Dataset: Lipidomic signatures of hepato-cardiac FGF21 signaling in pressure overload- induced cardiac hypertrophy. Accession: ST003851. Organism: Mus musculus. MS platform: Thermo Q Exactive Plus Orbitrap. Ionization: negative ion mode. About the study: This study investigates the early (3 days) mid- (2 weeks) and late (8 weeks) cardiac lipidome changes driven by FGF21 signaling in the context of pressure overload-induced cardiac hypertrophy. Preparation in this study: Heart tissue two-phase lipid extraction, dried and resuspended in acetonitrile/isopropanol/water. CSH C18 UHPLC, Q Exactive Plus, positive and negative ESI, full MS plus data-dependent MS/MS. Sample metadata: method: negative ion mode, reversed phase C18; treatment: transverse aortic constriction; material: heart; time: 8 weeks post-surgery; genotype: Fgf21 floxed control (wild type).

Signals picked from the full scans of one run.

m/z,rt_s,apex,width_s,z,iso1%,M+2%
541.0500,467,6.0e4,4,-,-,-
946.5799,468,2.1e5,7,1,46,-
838.4329,468,1.8e5,8,1,57,-
820.5556,468,1.4e5,11,-,-,-
171.0186,468,9.8e4,14,-,-,-
453.0180,469,6.5e4,40,-,-,-
788.5810,469,4.0e5,13,-,-,-
203.9400,469,2.8e5,50,-,-,-
1028.5240,469,2.1e5,10,-,-,-
900.3935,469,1.6e5,10,-,-,-
233.9302,469,9.9e4,56,-,-,-
803.5647,469,7.9e4,23,-,-,-
993.5728,470,2.4e5,14,1,36,-
1026.5228,470,2.2e5,18,-,-,-
415.0213,470,9.4e4,10,-,-,-
332.9983,470,8.6e4,4,-,-,-
159.0550,470,6.9e4,33,-,-,-
898.3940,471,1.1e5,6,-,-,-
187.0964,471,8.1e4,7,-,-,-
621.0379,471,6.6e4,15,-,-,-
483.0090,471,6.0e4,17,-,-,-
178.8576,472,8.0e4,16,-,-,-
864.4500,473,2.2e5,8,1,57,-
926.4106,473,2.0e5,6,-,-,-
923.4114,473,1.4e5,6,-,-,-
920.4110,473,1.2e5,4,-,-,-
170.9862,473,1.0e5,42,-,-,-
928.4115,473,9.2e4,8,-,-,-
848.5457,473,7.8e4,6,-,-,-
349.0130,473,7.3e4,20,-,-,-
509.0436,473,6.8e4,13,-,-,-
824.5457,473,6.0e4,7,-,-,-
238.9319,474,7.6e4,29,-,-,-
519.0266,474,7.6e4,21,-,-,-
485.0240,474,7.0e4,13,-,-,-
852.4499,474,6.3e4,3,-,-,-
509.0239,474,6.2e4,16,-,-,-
924.4105,474,1.4e5,7,1,80,-
197.0021,474,8.9e4,32,-,-,-
204.9884,474,7.5e4,36,-,-,-
1482.0909,475,1.4e5,8,1,101,-
337.0295,475,7.9e4,33,-,-,-
625.0493,475,7.1e4,12,-,-,-
767.5433,475,2.6e5,9,1,31,27
897.4579,475,2.1e5,11,1,49,-
786.5657,475,9.0e4,7,-,-,-
401.0056,475,7.5e4,18,-,-,-
279.1714,475,7.1e4,23,-,-,-
817.5799,475,6.4e4,4,-,-,-
209.0033,475,6.3e4,13,-,-,-
641.0250,475,5.8e4,9,-,-,-
250.9946,476,9.5e4,57,-,-,-
896.4596,476,9.1e4,11,-,-,-
226.9941,476,7.8e4,34,-,-,-
283.0011,476,7.2e4,29,-,-,-
230.9874,476,6.9e4,7,-,-,-
403.0017,476,6.5e4,8,-,-,-
367.0201,476,6.1e4,12,-,-,-
301.0117,476,6.0e4,16,-,-,-
833.7588,477,3.4e5,10,-,-,-
718.5404,477,2.7e5,9,1,49,-
836.5814,477,1.5e5,13,1,54,-
802.5615,477,1.3e5,23,-,-,-
832.7524,477,1.0e5,10,-,-,-
186.9976,477,9.8e4,43,-,-,-
333.0182,477,8.8e4,10,-,-,-
229.0087,477,8.7e4,29,-,-,-
369.0359,477,7.0e4,29,-,-,-
515.0147,477,6.7e4,17,-,-,-
381.0197,477,6.4e4,17,-,-,-
212.9971,477,6.4e4,9,-,-,-
399.0096,477,6.0e4,8,-,-,-
927.4904,478,1.5e5,9,1,59,-
892.5382,478,1.3e5,12,1,63,-
815.6010,478,1.2e5,11,-,-,-
234.9290,478,1.1e5,23,-,-,-
768.5321,478,1.0e5,10,1,68,-
273.0167,478,9.4e4,30,-,-,-
846.5479,478,7.5e4,11,-,-,-
559.0209,478,7.5e4,19,-,-,-
162.9977,478,7.1e4,36,-,-,-
451.0391,478,6.6e4,29,-,-,-
639.0287,478,6.1e4,4,-,-,-
926.4924,478,1.0e5,12,-,-,-
245.0039,478,7.2e4,9,-,-,-
533.0420,478,6.6e4,33,-,-,-
222.9992,478,6.1e4,28,-,-,-
291.0073,479,9.6e4,65,-,-,-
235.1447,480,6.0e4,24,-,-,-
419.0327,480,8.2e4,15,-,-,-
192.9884,480,8.1e4,36,-,-,-
315.0077,480,6.4e4,35,-,-,-
201.9399,481,4.0e5,54,-,-,-
187.8877,481,3.9e5,9,-,-,-
814.5975,481,2.4e5,12,-,-,-
762.6006,481,1.7e5,34,-,-,-
860.5906,481,1.5e5,30,-,-,-
839.6189,481,9.9e4,13,1,67,-
547.0213,481,6.5e4,36,-,-,-
340.8597,481,6.4e4,15,-,-,-
850.5971,481,6.3e4,9,1,71,-
154.9912,481,5.9e4,29,-,-,-
323.0135,482,1.0e5,27,-,-,-
342.8554,482,9.0e4,12,-,-,-
742.6320,482,8.4e4,28,-,-,-
543.0463,482,6.7e4,30,-,-,-
158.0809,483,3.8e5,23,-,-,-
792.5463,484,3.9e5,10,-,-,-
855.5958,484,2.3e5,10,-,-,-
193.9257,484,8.6e4,34,-,-,-
353.0244,484,7.1e4,20,-,-,-
433.0117,484,6.4e4,32,-,-,-
172.0967,484,3.7e5,34,-,-,-
861.5932,484,7.6e4,14,-,-,-
319.0023,484,7.4e4,32,-,-,-
923.4742,484,6.3e4,7,-,-,-
166.0861,484,6.2e4,18,-,-,-
859.5879,485,2.5e5,19,-,-,-
373.0109,485,1.0e5,25,-,-,-
763.6040,485,9.7e4,15,-,-,-
356.9991,485,7.1e4,32,-,-,-
279.1635,485,6.7e4,23,-,-,-
939.4691,485,6.5e4,10,-,-,-
569.0238,485,6.2e4,16,-,-,-
355.0201,486,9.3e4,62,-,-,-
341.0040,486,8.5e4,20,-,-,-
745.5454,486,6.2e4,6,-,-,-
212.9969,486,6.9e4,3,-,-,-
547.0580,486,6.1e4,16,-,-,-
221.1177,486,5.9e4,5,-,-,-
851.5638,487,1.3e5,19,-,-,-
243.0771,487,1.1e5,71,-,-,-
545.0424,487,5.9e4,14,-,-,-
525.0555,487,5.9e4,35,-,-,-
200.9971,487,8.9e4,32,-,-,-
186.1124,488,1.3e5,31,-,-,-
281.2486,488,9.9e4,12,-,-,-
866.5925,488,7.4e4,13,1,55,-
353.0044,488,6.3e4,15,-,-,-
952.5073,489,2.3e5,13,-,-,-
954.5070,489,1.7e5,15,1,45,-
798.4397,489,1.4e5,8,1,66,-
847.4420,489,1.3e5,9,1,45,-
311.1633,489,9.9e4,34,-,-,-
405.0174,489,9.1e4,29,-,-,-
255.2328,489,8.0e4,29,-,-,-
517.0304,489,6.0e4,15,-,-,-
821.5660,490,3.0e5,15,-,-,-
850.5610,490,2.2e5,18,-,-,-
814.4325,490,9.3e4,8,-,-,-
872.5642,491,1.6e5,13,1,51,-
863.5658,491,1.5e5,18,-,-,-
1458.0902,491,1.3e5,8,1,94,45
746.5616,491,8.2e4,14,-,-,-
483.0453,491,6.6e4,23,-,-,-
198.9408,491,3.5e5,21,-,-,-
918.5541,491,3.3e5,14,1,52,29
164.8878,491,1.6e5,21,-,-,-
796.5452,491,9.1e4,7,1,69,-
846.4439,491,8.4e4,6,-,-,-
529.0303,491,8.0e4,35,-,-,-
180.9723,491,7.3e4,20,-,-,-
255.0058,491,6.0e4,7,-,-,-
189.8879,492,3.2e5,25,-,-,-
163.8864,492,1.8e5,31,-,-,-
826.5612,492,1.0e5,16,-,-,-
387.0268,492,8.9e4,33,-,-,-
161.8881,492,8.7e4,10,-,-,-
160.8875,492,6.3e4,22,-,-,-
268.9854,492,6.2e4,6,-,-,-
527.0346,492,6.1e4,16,-,-,-
834.5659,492,6.1e4,16,-,-,-
371.0153,493,8.6e4,15,-,-,-
172.8885,493,7.6e4,33,-,-,-
864.5687,493,6.5e4,13,-,-,-
597.0183,493,6.0e4,5,-,-,-
953.5059,494,2.9e5,15,-,-,-
745.5594,494,2.8e5,12,-,-,-
838.5605,494,2.2e5,22,-,-,-
842.5922,494,1.3e5,11,-,-,-
383.0154,494,8.3e4,27,-,-,-
212.9972,494,8.1e4,18,-,-,-
308.9977,494,6.8e4,15,-,-,-
607.0586,494,6.4e4,12,-,-,-
341.8576,494,6.2e4,22,-,-,-
301.0116,494,6.0e4,6,-,-,-
822.5693,495,1.8e5,14,1,32,-
843.5931,495,1.3e5,28,-,-,-
828.6318,495,8.6e4,5,-,-,-
259.0007,495,7.6e4,36,-,-,-
267.0065,495,6.8e4,30,-,-,-
435.0275,495,6.6e4,15,-,-,-
305.0229,495,6.4e4,31,-,-,-
300.9917,495,6.2e4,5,-,-,-
185.0020,495,6.0e4,16,-,-,-
345.0182,495,5.8e4,20,-,-,-
221.1288,495,9.6e4,29,-,-,-
909.4586,495,9.4e4,6,1,52,-
162.8871,495,8.9e4,25,-,-,-
403.0215,495,7.2e4,58,-,-,-
453.0182,496,6.5e4,8,-,-,-
309.1744,496,6.2e4,30,-,-,-
397.0307,496,5.9e4,11,-,-,-
844.5959,497,8.7e4,11,-,-,-
577.0316,497,6.4e4,7,-,-,-
265.0104,497,6.3e4,30,-,-,-
493.0497,497,6.3e4,7,-,-,-
599.5007,497,2.9e5,7,1,39,-
827.6285,497,1.2e5,11,-,-,-
174.9549,497,1.1e5,13,-,-,-
696.4881,497,1.1e5,6,1,56,-
340.2035,497,8.7e4,32,-,-,-
339.0084,497,7.6e4,29,-,-,-
279.1714,497,7.5e4,6,-,-,-
234.9994,497,6.4e4,34,-,-,-
625.0496,497,6.1e4,19,-,-,-
159.9775,498,8.2e4,16,-,-,-
417.0168,498,7.4e4,10,-,-,-
575.0526,498,6.0e4,30,-,-,-
860.4543,499,1.8e5,7,1,58,-
691.0412,499,6.5e4,5,-,-,-
941.4725,499,6.4e4,6,-,-,-
449.0067,499,6.1e4,6,-,-,-
209.8489,500,1.2e5,14,-,-,-
922.5799,500,8.1e4,7,-,-,-
381.0198,500,7.6e4,5,-,-,-
365.0245,500,7.4e4,34,-,-,-
559.0406,500,6.7e4,33,-,-,-
395.0156,500,6.1e4,8,-,-,-
1003.5220,500,1.5e5,9,1,84,-
969.5719,500,1.2e5,8,-,-,-
214.8506,500,7.0e4,8,-,-,-
368.9995,500,6.8e4,18,-,-,-
838.5962,500,6.7e4,8,-,-,-
210.8475,501,1.3e5,8,-,-,-
445.0318,501,9.5e4,5,-,-,-
561.0367,501,8.8e4,33,-,-,-
331.0226,501,7.7e4,6,-,-,-
211.8492,501,6.9e4,4,-,-,-
171.0187,501,6.6e4,19,-,-,-
511.0395,501,6.3e4,11,-,-,-
178.8574,502,1.7e5,8,-,-,-
808.5501,502,1.7e5,13,-,-,-
179.8589,502,1.3e5,14,-,-,-
179.8558,502,1.3e5,8,-,-,-
431.0157,502,8.4e4,7,-,-,-
487.0206,502,8.0e4,24,-,-,-
367.0200,502,7.8e4,18,-,-,-
214.8456,502,6.5e4,4,-,-,-
609.0379,502,6.4e4,11,-,-,-
844.5635,503,1.9e5,8,1,63,-
968.5691,503,1.7e5,8,-,-,-
824.4539,503,1.4e5,6,-,-,-
491.0330,503,7.6e4,6,-,-,-
289.0115,503,7.2e4,30,-,-,-
643.0405,503,7.0e4,4,-,-,-
252.9937,503,7.0e4,7,-,-,-
221.1176,503,6.2e4,13,-,-,-
871.5827,503,1.8e5,10,1,60,-
188.9969,503,9.0e4,19,-,-,-
246.8234,503,6.0e4,4,-,-,-
285.0002,504,7.3e4,7,-,-,-
641.0440,504,7.0e4,6,-,-,-
268.9854,504,6.2e4,6,-,-,-
1002.5228,505,1.2e5,10,-,-,-
557.0249,505,9.6e4,7,-,-,-
311.1634,505,8.1e4,6,-,-,-
862.5958,505,8.1e4,8,-,-,-
475.0221,505,6.9e4,8,-,-,-
477.0180,505,6.6e4,15,-,-,-
693.0379,505,6.3e4,25,-,-,-
569.0452,505,6.0e4,10,-,-,-
789.8114,505,1.2e5,6,-,-,-
805.5594,505,1.1e5,6,-,-,-
267.0096,506,1.2e5,8,-,-,-
593.0429,506,7.5e4,24,-,-,-
178.8574,506,1.8e5,9,-,-,-
206.8498,506,9.8e4,10,-,-,-
913.5820,507,1.9e5,7,-,-,-
767.5439,507,1.8e5,2,-,-,-
340.2032,507,1.0e5,4,-,-,-
804.5547,508,1.9e5,5,-,-,-
501.0352,508,9.4e4,8,-,-,-
791.2678,508,1.8e5,7,-,-,-
834.5661,509,1.7e5,9,-,-,-
889.5801,510,1.9e5,4,-,-,-
325.1803,510,1.1e5,44,-,-,-
907.4615,510,3.5e5,16,-,-,-
889.4745,510,2.6e5,12,-,-,-
858.5273,510,2.3e5,15,-,-,-
795.5526,510,1.9e5,12,-,-,-
210.8475,510,1.2e5,5,-,-,-
283.2639,511,2.2e5,8,-,-,-
938.4704,512,2.6e5,20,-,-,-
789.8089,513,2.0e5,9,-,-,-
820.5849,513,1.4e5,10,-,-,-
513.0181,513,1.1e5,10,-,-,-
545.0264,514,1.0e5,7,-,-,-
846.5499,515,3.3e5,6,-,-,-
327.2330,515,1.8e5,10,-,-,-
419.2569,515,1.5e5,4,-,-,-
474.2861,515,7.6e4,44,-,-,-
750.5361,516,3.1e5,13,-,-,-
212.8485,516,1.9e5,8,-,-,-
176.8580,516,1.5e5,10,-,-,-
182.8604,516,1.5e5,18,-,-,-
218.9878,516,9.8e4,14,-,-,-
267.0095,516,8.0e4,5,-,-,-
177.8588,516,2.6e5,6,-,-,-
174.8596,516,2.0e5,8,-,-,-
209.8489,516,1.5e5,6,-,-,-
244.8227,516,1.3e5,5,-,-,-
214.8506,516,1.2e5,5,-,-,-
698.5139,516,9.1e4,7,-,-,-
201.8580,516,7.8e4,5,-,-,-
939.4697,518,3.9e5,26,1,66,-
180.8584,518,3.7e5,6,-,-,-
200.8578,518,3.1e5,8,-,-,-
178.8576,518,2.9e5,6,-,-,-
210.8478,518,1.4e5,5,-,-,-
240.8248,518,1.3e5,5,-,-,-
179.8590,518,1.3e5,6,-,-,-
206.8498,518,1.2e5,8,-,-,-
182.8554,518,1.0e5,6,-,-,-
179.8558,518,8.2e4,7,-,-,-
180.8548,518,7.9e4,6,-,-,-
246.8235,519,1.4e5,6,-,-,-
381.0194,519,8.7e4,9,-,-,-
413.0260,519,6.8e4,6,-,-,-
214.8456,519,6.1e4,4,-,-,-
859.5877,519,3.4e5,10,1,60,20
774.5453,519,3.1e5,8,-,-,-
243.8238,519,1.0e5,8,-,-,-
334.8552,519,7.1e4,5,-,-,-
690.5085,520,3.4e5,7,1,34,-
608.5265,520,3.1e5,7,1,43,-
736.5296,520,2.5e5,9,1,49,-
762.6009,520,2.0e5,11,-,-,-
843.5931,520,1.4e5,9,-,-,-
839.6195,520,1.1e5,9,-,-,-
242.9055,520,7.8e4,4,-,-,-
245.0039,520,7.6e4,14,-,-,-
850.5612,520,7.2e4,13,-,-,-
401.0427,520,6.0e4,11,-,-,-
777.5571,521,2.5e5,12,1,72,31
819.5756,521,9.0e4,7,-,-,-
789.6138,522,7.4e4,7,-,-,-
777.6133,524,2.6e5,9,1,54,-
577.0319,524,6.4e4,71,-,-,-
164.9956,524,6.2e4,29,-,-,-
172.8886,525,8.3e4,22,-,-,-
433.0118,525,6.7e4,27,-,-,-
202.9388,525,3.9e5,20,-,-,-
847.5822,525,2.9e5,17,-,-,-
762.5447,525,2.0e5,9,1,53,-
726.5456,525,1.2e5,8,-,-,-
487.0207,525,7.6e4,27,-,-,-
479.0337,525,6.3e4,27,-,-,-
431.0160,525,6.1e4,15,-,-,-
639.0655,525,5.8e4,17,-,-,-
201.9399,526,3.6e5,21,-,-,-
236.9298,526,1.3e5,21,-,-,-
838.5965,526,1.2e5,9,1,38,-
218.8772,526,1.1e5,23,-,-,-
279.2330,526,7.4e4,12,-,-,-
401.0059,526,7.1e4,29,-,-,-
533.0425,526,7.0e4,61,-,-,-
264.9907,526,6.9e4,93,-,-,-
231.0046,526,6.4e4,33,-,-,-
653.0446,526,5.9e4,19,-,-,-
158.8918,527,3.4e5,22,-,-,-
219.8780,527,2.0e5,24,-,-,-
164.8879,527,1.2e5,23,-,-,-
234.9290,527,9.0e4,9,-,-,-
899.5827,527,7.4e4,16,-,-,-
746.5139,527,6.8e4,25,1,72,-
483.0087,527,6.5e4,27,-,-,-
180.9723,527,6.3e4,14,-,-,-
218.1292,527,6.0e4,30,-,-,-
189.8879,528,2.7e5,23,-,-,-
203.9401,528,2.2e5,21,-,-,-
784.5495,528,9.0e4,11,1,48,-
289.0115,528,6.5e4,33,-,-,-
174.8869,528,6.2e4,18,-,-,-
161.8928,528,3.6e5,25,-,-,-
198.9408,528,3.1e5,20,-,-,-
820.5640,528,3.0e5,12,1,37,29
979.5223,528,2.9e5,17,-,-,-
725.5327,528,2.2e5,10,-,-,-
178.8872,528,1.3e5,21,-,-,-
221.8782,528,1.2e5,21,-,-,-
792.5771,528,9.5e4,15,1,54,-
419.0328,528,7.2e4,28,-,-,-
154.9729,528,6.6e4,13,-,-,-
230.9879,528,6.2e4,10,-,-,-
771.5751,529,2.7e5,10,1,35,-
944.5696,529,2.5e5,16,1,76,30
200.9391,529,2.2e5,21,-,-,-
978.5231,529,2.1e5,14,-,-,-
848.5862,529,1.4e5,18,-,-,-
